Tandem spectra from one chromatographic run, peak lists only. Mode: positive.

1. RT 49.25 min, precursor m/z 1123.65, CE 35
-----
{1065.65, 100}
{1066.63, 62}
{1105.66, 25}
{1067.71, 17}
{1106.65, 15}
{994.64, 6}
{1107.67, 5}
{995.62, 4}
{1095.56, 3}
{863.45, 3}
{1037.63, 3}
{1096.72, 3}
{1038.75, 2}
-----

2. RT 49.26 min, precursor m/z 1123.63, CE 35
-----
{1065.62, 100}
{1066.58, 60}
{1105.62, 22}
{1067.62, 17}
{1106.65, 13}
{994.55, 8}
{1107.61, 6}
{995.56, 4}
{1037.60, 4}
{1095.57, 3}
{898.56, 3}
{1038.63, 3}
{1096.54, 2}
-----

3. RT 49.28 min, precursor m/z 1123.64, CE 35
-----
{1065.62, 100}
{1066.65, 63}
{1105.67, 26}
{1067.68, 20}
{1106.67, 18}
{994.53, 8}
{1107.81, 6}
{995.55, 5}
{1037.67, 3}
{863.45, 3}
{1038.63, 3}
{1095.44, 2}
{1096.80, 2}
-----

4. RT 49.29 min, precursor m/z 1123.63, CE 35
-----
{1065.58, 100}
{1066.61, 64}
{1105.65, 24}
{1067.61, 18}
{1106.67, 16}
{994.58, 6}
{995.59, 5}
{1107.66, 5}
{1095.69, 4}
{1037.64, 4}
{1038.68, 3}
{863.51, 3}
-----

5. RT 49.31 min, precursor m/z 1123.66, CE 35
-----
{1065.59, 100}
{1066.62, 59}
{1105.68, 23}
{1067.72, 19}
{1106.64, 12}
{994.54, 7}
{1107.67, 5}
{995.56, 4}
{1095.61, 4}
{863.39, 3}
{1038.65, 3}
-----

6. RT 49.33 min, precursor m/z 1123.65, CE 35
-----
{1065.66, 100}
{1066.64, 58}
{1105.67, 21}
{1067.69, 17}
{1106.69, 15}
{994.57, 8}
{1107.77, 5}
{1095.68, 4}
{995.60, 4}
{1037.64, 3}
{863.56, 2}
{1038.69, 2}
-----

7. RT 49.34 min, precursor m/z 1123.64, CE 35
-----
{1065.62, 100}
{1066.65, 57}
{1105.66, 25}
{1067.62, 22}
{1106.68, 14}
{994.60, 6}
{1107.78, 6}
{1096.82, 3}
{995.58, 3}
{1095.56, 3}
{1038.71, 3}
{1037.63, 2}
{863.35, 2}
-----

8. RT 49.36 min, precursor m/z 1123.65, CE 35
-----
{1065.59, 100}
{1066.61, 62}
{1105.64, 24}
{1067.73, 19}
{1106.71, 13}
{994.62, 6}
{1107.69, 5}
{1095.66, 4}
{1037.61, 4}
{995.60, 4}
{1038.62, 3}
{1096.77, 3}
{863.48, 2}
-----

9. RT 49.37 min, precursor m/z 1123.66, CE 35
-----
{1065.63, 100}
{1066.62, 59}
{1105.66, 22}
{1067.59, 17}
{1106.67, 15}
{994.59, 6}
{1107.67, 5}
{995.67, 4}
{1037.58, 4}
{1095.63, 3}
{1038.55, 3}
{863.47, 2}
{1096.64, 2}
-----

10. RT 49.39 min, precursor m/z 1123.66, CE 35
-----
{1065.62, 100}
{1066.61, 63}
{1105.68, 24}
{1067.61, 19}
{1106.64, 15}
{994.61, 8}
{1107.72, 7}
{1095.63, 4}
{995.57, 4}
{1037.70, 3}
{863.51, 2}
-----

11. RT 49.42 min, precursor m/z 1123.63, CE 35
-----
{1065.60, 100}
{1066.66, 57}
{1105.67, 21}
{1067.71, 20}
{1106.66, 17}
{994.55, 6}
{1107.58, 6}
{1037.70, 4}
{1095.56, 4}
{995.58, 4}
{1038.72, 2}
{1096.73, 2}
-----

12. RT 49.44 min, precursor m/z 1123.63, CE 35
-----
{1065.62, 100}
{1066.61, 62}
{1105.69, 24}
{1067.65, 22}
{1106.65, 15}
{994.54, 7}
{1107.75, 6}
{995.63, 5}
{1037.60, 4}
{1095.62, 4}
{1038.64, 3}
{1096.70, 3}
{863.49, 3}
-----

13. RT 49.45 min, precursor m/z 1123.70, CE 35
-----
{1065.55, 100}
{1066.63, 62}
{1105.63, 23}
{1067.62, 22}
{1106.68, 15}
{994.52, 8}
{1107.75, 5}
{1037.68, 3}
{1095.65, 3}
{995.52, 3}
{863.44, 3}
{1061.60, 2}
{1038.53, 2}
-----

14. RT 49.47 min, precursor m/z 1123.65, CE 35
-----
{1065.64, 100}
{1066.60, 68}
{1105.66, 27}
{1067.60, 19}
{1106.66, 15}
{994.55, 9}
{1107.70, 6}
{1037.66, 5}
{995.61, 5}
{1095.95, 4}
{863.42, 3}
{1038.66, 2}
-----

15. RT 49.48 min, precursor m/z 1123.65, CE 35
-----
{1065.57, 100}
{1066.64, 59}
{1105.63, 22}
{1067.72, 20}
{1106.64, 13}
{994.52, 8}
{1107.66, 5}
{995.61, 4}
{1037.64, 4}
{1095.70, 3}
{863.52, 2}
{1038.62, 2}
-----

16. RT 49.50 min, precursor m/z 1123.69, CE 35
-----
{1065.64, 100}
{1066.60, 62}
{1105.66, 21}
{1067.71, 18}
{1106.72, 15}
{994.64, 8}
{1107.80, 6}
{995.65, 4}
{1037.66, 3}
{863.50, 3}
{1038.67, 3}
{1096.62, 2}
-----

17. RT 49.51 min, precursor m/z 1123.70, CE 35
-----
{1065.62, 100}
{1066.61, 58}
{1105.59, 23}
{1067.64, 19}
{1106.61, 14}
{1107.72, 5}
{994.60, 5}
{1095.58, 4}
{995.57, 4}
{1037.61, 3}
{1096.80, 3}
{1038.60, 2}
-----

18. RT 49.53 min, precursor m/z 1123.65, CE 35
-----
{1065.58, 100}
{1066.60, 62}
{1105.65, 23}
{1067.75, 20}
{1106.67, 15}
{994.62, 9}
{995.60, 6}
{1107.71, 5}
{1095.64, 4}
{1038.76, 3}
{863.38, 2}
{1096.63, 2}
{898.51, 2}
{1037.58, 2}
-----

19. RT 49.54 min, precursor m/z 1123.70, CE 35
-----
{1065.67, 100}
{1066.62, 64}
{1105.65, 21}
{1067.58, 19}
{1106.67, 16}
{994.64, 7}
{1107.75, 5}
{995.53, 4}
{1095.66, 4}
{1037.67, 3}
{1096.73, 3}
{1038.72, 3}
{898.61, 2}
{863.49, 2}
-----

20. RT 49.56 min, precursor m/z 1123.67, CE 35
-----
{1065.63, 100}
{1066.63, 56}
{1105.67, 22}
{1067.62, 18}
{1106.65, 14}
{1107.62, 6}
{994.56, 6}
{1095.63, 4}
{995.60, 4}
{1037.58, 3}
{863.41, 3}
{1038.63, 2}
-----

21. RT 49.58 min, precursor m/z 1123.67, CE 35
-----
{1065.66, 100}
{1066.64, 55}
{1105.69, 22}
{1067.59, 18}
{1106.66, 14}
{994.63, 7}
{995.60, 5}
{1107.66, 5}
{1095.71, 3}
{1037.64, 3}
{1038.58, 3}
{1096.64, 2}
{898.56, 2}
-----

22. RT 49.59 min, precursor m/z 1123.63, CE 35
-----
{1065.58, 100}
{1066.65, 58}
{1105.66, 23}
{1067.69, 17}
{1106.67, 13}
{994.60, 6}
{1107.55, 5}
{995.60, 4}
{1095.64, 4}
{1037.56, 4}
{1038.63, 3}
{863.53, 2}
{1096.67, 2}
-----

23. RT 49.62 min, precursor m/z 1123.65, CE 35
-----
{1065.66, 100}
{1066.67, 60}
{1105.71, 26}
{1067.65, 20}
{1106.71, 16}
{994.59, 8}
{1107.79, 5}
{995.64, 4}
{1095.68, 4}
{863.49, 3}
{1037.67, 3}
{1096.74, 2}
{898.69, 2}
-----

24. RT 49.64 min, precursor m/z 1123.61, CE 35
-----
{1065.59, 100}
{1066.61, 61}
{1105.60, 23}
{1106.67, 16}
{1067.65, 13}
{994.58, 7}
{1107.64, 5}
{995.59, 4}
{1037.62, 4}
{863.59, 3}
{1095.62, 3}
{1096.62, 2}
{1038.58, 2}
-----

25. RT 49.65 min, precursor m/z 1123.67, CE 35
-----
{1065.60, 100}
{1066.66, 57}
{1105.65, 23}
{1067.67, 18}
{1106.63, 15}
{994.58, 6}
{1107.69, 5}
{995.66, 4}
{1037.59, 3}
{1095.59, 3}
{1038.59, 3}
{863.43, 2}
{1096.68, 2}
-----

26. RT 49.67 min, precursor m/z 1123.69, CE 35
-----
{1065.56, 100}
{1066.63, 65}
{1105.66, 21}
{1067.76, 21}
{1106.66, 17}
{994.55, 9}
{1107.65, 6}
{995.65, 5}
{1095.58, 3}
{1037.60, 3}
{1038.66, 3}
{863.67, 3}
{1096.65, 2}
-----

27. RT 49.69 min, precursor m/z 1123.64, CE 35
-----
{1065.60, 100}
{1066.61, 60}
{1105.64, 24}
{1067.61, 18}
{1106.67, 14}
{994.57, 8}
{1107.70, 5}
{995.63, 4}
{1037.63, 4}
{1095.54, 4}
{1038.69, 3}
{863.44, 2}
{898.54, 2}
-----

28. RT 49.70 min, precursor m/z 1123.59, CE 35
-----
{1065.58, 100}
{1066.60, 58}
{1067.60, 20}
{1105.61, 19}
{1106.63, 15}
{994.55, 8}
{1107.71, 5}
{995.60, 5}
{1037.56, 4}
{1095.66, 4}
{1038.60, 4}
{863.49, 2}
{1061.64, 2}
-----

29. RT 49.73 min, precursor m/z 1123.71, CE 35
-----
{1065.65, 100}
{1066.63, 60}
{1105.66, 23}
{1067.63, 19}
{1106.69, 15}
{994.63, 8}
{1107.78, 5}
{995.66, 5}
{1038.55, 3}
{1037.57, 3}
{1095.71, 3}
{1096.77, 2}
-----

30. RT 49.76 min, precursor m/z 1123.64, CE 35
-----
{1065.60, 100}
{1066.67, 59}
{1105.64, 20}
{1067.79, 16}
{1106.60, 14}
{994.61, 8}
{1107.66, 5}
{995.61, 4}
{1037.70, 3}
{863.40, 3}
{1095.59, 3}
{1038.67, 3}
-----

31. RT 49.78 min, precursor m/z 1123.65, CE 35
-----
{1065.57, 100}
{1066.61, 60}
{1105.60, 24}
{1067.62, 19}
{1106.68, 14}
{994.56, 8}
{1107.61, 5}
{995.53, 4}
{1095.67, 4}
{1037.66, 3}
{1038.67, 3}
{863.49, 2}
{1096.69, 2}
-----

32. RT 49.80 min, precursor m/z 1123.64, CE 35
-----
{1065.60, 100}
{1066.62, 62}
{1105.65, 22}
{1067.59, 17}
{1106.63, 17}
{994.58, 7}
{995.63, 5}
{1037.61, 5}
{1107.79, 4}
{1095.65, 4}
{863.40, 3}
{1038.64, 2}
{898.47, 2}
-----

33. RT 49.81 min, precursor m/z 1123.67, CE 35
-----
{1065.65, 100}
{1066.62, 62}
{1105.68, 25}
{1067.62, 19}
{1106.69, 15}
{994.57, 9}
{995.63, 5}
{1107.66, 4}
{1037.64, 3}
{1095.62, 3}
{1096.62, 3}
{1038.63, 2}
{863.48, 2}
-----

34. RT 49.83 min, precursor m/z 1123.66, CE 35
-----
{1065.60, 100}
{1066.64, 57}
{1105.64, 24}
{1067.74, 22}
{1106.68, 17}
{994.52, 6}
{1107.78, 5}
{995.56, 5}
{1037.61, 4}
{1095.77, 3}
{898.58, 3}
{863.47, 3}
-----

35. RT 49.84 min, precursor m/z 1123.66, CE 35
-----
{1065.68, 100}
{1066.63, 59}
{1105.70, 22}
{1106.68, 16}
{1067.71, 16}
{994.63, 7}
{1107.77, 5}
{995.66, 4}
{1037.66, 4}
{1095.70, 3}
{863.43, 3}
{1038.61, 2}
{1096.70, 2}
-----

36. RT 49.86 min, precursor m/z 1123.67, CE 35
-----
{1065.64, 100}
{1066.67, 62}
{1105.66, 24}
{1067.65, 21}
{1106.68, 16}
{994.61, 7}
{1107.66, 5}
{1095.69, 5}
{995.61, 4}
{1037.70, 3}
{1038.65, 3}
{863.43, 2}
-----

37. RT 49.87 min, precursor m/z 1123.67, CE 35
-----
{1065.61, 100}
{1066.67, 65}
{1105.58, 22}
{1067.63, 21}
{1106.67, 14}
{994.53, 7}
{1107.69, 5}
{995.56, 4}
{1037.61, 4}
{1095.57, 4}
{1038.63, 3}
{863.47, 2}
-----

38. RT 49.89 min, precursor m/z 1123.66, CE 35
-----
{1065.61, 100}
{1066.62, 65}
{1105.62, 26}
{1067.63, 18}
{1106.66, 17}
{994.60, 7}
{1107.76, 5}
{995.63, 5}
{1095.59, 4}
{1038.60, 3}
{1096.68, 3}
{1037.64, 3}
{863.49, 3}
-----

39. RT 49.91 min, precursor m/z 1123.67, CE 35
-----
{1065.64, 100}
{1066.64, 54}
{1105.64, 21}
{1067.60, 17}
{1106.62, 16}
{994.66, 6}
{1107.68, 6}
{1037.65, 4}
{995.61, 4}
{1095.64, 3}
{1038.60, 2}
-----

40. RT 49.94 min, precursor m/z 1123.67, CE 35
-----
{1065.63, 100}
{1066.63, 61}
{1105.68, 23}
{1067.62, 21}
{1106.62, 16}
{994.61, 10}
{1107.69, 7}
{995.70, 4}
{863.50, 3}
{1095.65, 3}
{1038.61, 3}
{1037.67, 3}
{864.55, 2}
{898.57, 2}
-----

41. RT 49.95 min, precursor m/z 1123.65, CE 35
-----
{1065.63, 100}
{1066.57, 63}
{1105.64, 24}
{1067.61, 20}
{1106.67, 14}
{994.63, 6}
{1107.75, 5}
{995.63, 4}
{1037.83, 4}
{1095.62, 4}
{1038.68, 3}
{898.52, 2}
{863.63, 2}
{1061.80, 2}
-----

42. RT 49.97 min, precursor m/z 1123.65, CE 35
-----
{1065.59, 100}
{1066.63, 64}
{1105.63, 25}
{1067.72, 22}
{1106.65, 14}
{994.58, 7}
{1107.65, 6}
{995.60, 5}
{1095.60, 4}
{1037.60, 3}
{1038.50, 3}
{863.56, 2}
{1096.70, 2}
-----

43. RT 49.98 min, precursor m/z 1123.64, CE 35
-----
{1065.59, 100}
{1066.57, 64}
{1105.65, 25}
{1067.73, 20}
{1106.67, 16}
{994.57, 7}
{995.52, 6}
{1107.65, 5}
{1037.69, 4}
{1095.60, 3}
{863.52, 3}
{864.63, 3}
{1096.55, 3}
-----

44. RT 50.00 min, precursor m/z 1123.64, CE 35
-----
{1065.65, 100}
{1066.60, 57}
{1105.66, 24}
{1067.67, 18}
{1106.68, 14}
{994.57, 7}
{995.56, 4}
{1107.78, 4}
{1095.76, 3}
{1037.59, 3}
{863.54, 2}
{1038.57, 2}
-----

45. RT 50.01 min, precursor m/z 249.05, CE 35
-----
{172.94, 100}
{115.04, 33}
{116.97, 12}
{175.07, 6}
{174.11, 5}
{101.10, 5}
{231.06, 5}
{97.02, 2}
-----

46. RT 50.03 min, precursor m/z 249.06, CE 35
-----
{172.99, 100}
{114.95, 32}
{117.07, 13}
{175.03, 6}
{100.99, 6}
{230.96, 5}
{174.20, 4}
-----

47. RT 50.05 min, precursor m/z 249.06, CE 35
-----
{173.01, 100}
{114.92, 15}
{133.04, 8}
{117.06, 7}
{135.08, 5}
{174.14, 3}
{159.03, 3}
-----

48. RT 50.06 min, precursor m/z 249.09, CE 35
-----
{172.99, 100}
{114.99, 32}
{117.01, 12}
{174.93, 6}
{101.02, 6}
{231.14, 4}
-----

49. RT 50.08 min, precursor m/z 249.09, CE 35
-----
{173.02, 100}
{115.00, 32}
{117.04, 12}
{175.09, 6}
{101.07, 5}
{231.15, 4}
-----

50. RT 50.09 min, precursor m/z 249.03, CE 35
-----
{172.99, 100}
{114.95, 31}
{116.99, 13}
{101.08, 7}
{175.04, 6}
{231.16, 5}
-----

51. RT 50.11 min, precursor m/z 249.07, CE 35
-----
{172.97, 100}
{115.02, 30}
{117.01, 12}
{100.92, 6}
{175.04, 6}
{231.04, 5}
{174.02, 4}
-----

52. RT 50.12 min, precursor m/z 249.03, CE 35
-----
{172.97, 100}
{114.99, 29}
{117.16, 12}
{174.99, 6}
{100.98, 5}
{231.19, 4}
{173.99, 3}
{116.53, 3}
{207.09, 2}
-----

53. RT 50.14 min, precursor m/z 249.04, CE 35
-----
{173.00, 100}
{115.03, 29}
{175.11, 11}
{117.03, 11}
{230.95, 7}
{100.93, 6}
{174.07, 4}
-----

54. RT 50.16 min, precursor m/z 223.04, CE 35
-----
{207.08, 100}
{208.10, 20}
{209.09, 8}
-----

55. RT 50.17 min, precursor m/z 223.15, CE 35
-----
{207.02, 100}
{208.00, 20}
{209.00, 9}
-----

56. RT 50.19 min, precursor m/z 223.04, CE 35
-----
{207.03, 100}
{208.04, 20}
{208.99, 9}
{210.04, 2}
-----

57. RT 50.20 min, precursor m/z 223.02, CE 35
-----
{207.05, 100}
{208.05, 21}
{209.04, 9}
-----

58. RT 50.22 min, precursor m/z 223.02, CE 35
-----
{207.02, 100}
{208.02, 19}
{208.99, 9}
-----

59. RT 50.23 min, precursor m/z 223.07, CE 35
-----
{207.02, 100}
{208.02, 20}
{208.98, 10}
-----

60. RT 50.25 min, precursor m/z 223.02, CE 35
-----
{207.04, 100}
{208.03, 21}
{208.97, 9}
-----

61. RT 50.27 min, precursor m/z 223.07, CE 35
-----
{207.07, 100}
{208.10, 19}
{209.10, 8}
-----

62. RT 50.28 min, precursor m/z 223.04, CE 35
-----
{207.05, 100}
{208.12, 21}
{209.05, 9}
-----

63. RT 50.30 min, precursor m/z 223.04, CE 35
-----
{207.02, 100}
{208.05, 21}
{209.03, 8}
-----

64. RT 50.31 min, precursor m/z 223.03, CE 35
-----
{207.06, 100}
{208.08, 21}
{209.02, 9}
-----

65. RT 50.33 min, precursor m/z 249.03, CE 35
-----
{172.95, 100}
{114.97, 37}
{116.96, 15}
{175.07, 7}
{101.02, 6}
{231.10, 6}
{174.18, 5}
-----

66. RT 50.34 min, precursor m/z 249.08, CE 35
-----
{173.03, 100}
{115.00, 25}
{117.09, 11}
{175.03, 7}
{174.15, 7}
{100.95, 5}
{231.13, 5}
{207.07, 3}
-----

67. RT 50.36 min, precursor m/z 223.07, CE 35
-----
{207.05, 100}
{208.03, 21}
{209.01, 9}
-----

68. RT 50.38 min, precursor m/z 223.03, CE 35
-----
{207.05, 100}
{208.02, 22}
{209.01, 10}
-----

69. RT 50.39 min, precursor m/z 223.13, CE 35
-----
{207.08, 100}
{208.11, 19}
{209.04, 8}
-----

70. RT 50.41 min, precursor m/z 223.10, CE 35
-----
{207.04, 100}
{208.03, 20}
{209.06, 9}
-----

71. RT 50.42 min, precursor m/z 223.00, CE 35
-----
{207.08, 100}
{208.13, 19}
{209.14, 10}
-----

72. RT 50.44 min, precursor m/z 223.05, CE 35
-----
{207.04, 100}
{208.02, 21}
{208.95, 10}
-----

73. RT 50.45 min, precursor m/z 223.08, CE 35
-----
{207.05, 100}
{208.09, 21}
{209.06, 9}
{210.09, 2}
-----

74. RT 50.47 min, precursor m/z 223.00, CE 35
-----
{207.00, 100}
{208.01, 22}
{208.99, 9}
-----

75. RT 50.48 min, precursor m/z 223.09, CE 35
-----
{207.03, 100}
{208.05, 21}
{209.02, 9}
{210.05, 2}
-----

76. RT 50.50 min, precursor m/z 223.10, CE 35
-----
{207.02, 100}
{208.04, 20}
{208.99, 9}
-----

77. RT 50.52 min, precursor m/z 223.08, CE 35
-----
{207.05, 100}
{208.06, 22}
{209.03, 10}
{210.03, 2}
-----

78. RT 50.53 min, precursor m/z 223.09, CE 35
-----
{207.09, 100}
{208.10, 20}
{209.04, 8}
-----

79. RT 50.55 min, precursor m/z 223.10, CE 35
-----
{207.04, 100}
{208.05, 19}
{209.00, 8}
-----

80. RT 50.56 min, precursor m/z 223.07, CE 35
-----
{207.01, 100}
{208.01, 22}
{209.00, 8}
-----

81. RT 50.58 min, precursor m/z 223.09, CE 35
-----
{207.02, 100}
{208.03, 22}
{209.01, 9}
-----

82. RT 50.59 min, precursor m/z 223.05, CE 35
-----
{207.05, 100}
{208.03, 20}
{209.07, 10}
-----

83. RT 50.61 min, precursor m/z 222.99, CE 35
-----
{207.07, 100}
{208.05, 19}
{209.03, 8}
{210.01, 2}
-----

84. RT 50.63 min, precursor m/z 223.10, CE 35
-----
{207.01, 100}
{208.04, 19}
{209.06, 9}
-----

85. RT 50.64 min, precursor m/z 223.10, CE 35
-----
{207.04, 100}
{208.04, 21}
{209.00, 8}
{210.04, 2}
-----

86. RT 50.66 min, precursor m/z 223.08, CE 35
-----
{207.01, 100}
{208.03, 24}
{209.03, 10}
-----

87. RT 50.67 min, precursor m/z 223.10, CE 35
-----
{207.06, 100}
{208.02, 20}
{209.01, 8}
-----

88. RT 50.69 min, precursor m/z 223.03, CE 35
-----
{207.05, 100}
{208.02, 21}
{209.02, 8}
-----

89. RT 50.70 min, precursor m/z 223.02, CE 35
-----
{207.07, 100}
{208.10, 19}
{209.07, 9}
-----

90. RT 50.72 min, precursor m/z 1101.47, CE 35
-----
{665.27, 100}
{1043.37, 50}
{666.33, 35}
{647.28, 24}
{1083.54, 19}
{607.22, 15}
{485.29, 13}
{648.30, 13}
{1084.75, 13}
{892.40, 11}
{486.24, 11}
{1044.41, 11}
{891.40, 10}
{339.29, 9}
-----

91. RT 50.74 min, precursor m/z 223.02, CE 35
-----
{207.04, 100}
{208.05, 21}
{209.02, 10}
-----

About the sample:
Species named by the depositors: Lotus japonicus
MS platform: LTQ-FT (Thermo Fisher Scientific)
Sample: tissue: leaf; organism: Lotus japonicus; ecotype: B-129
Dataset: Metabolic profiling of flavonoids in Lotus japonicus
Accession: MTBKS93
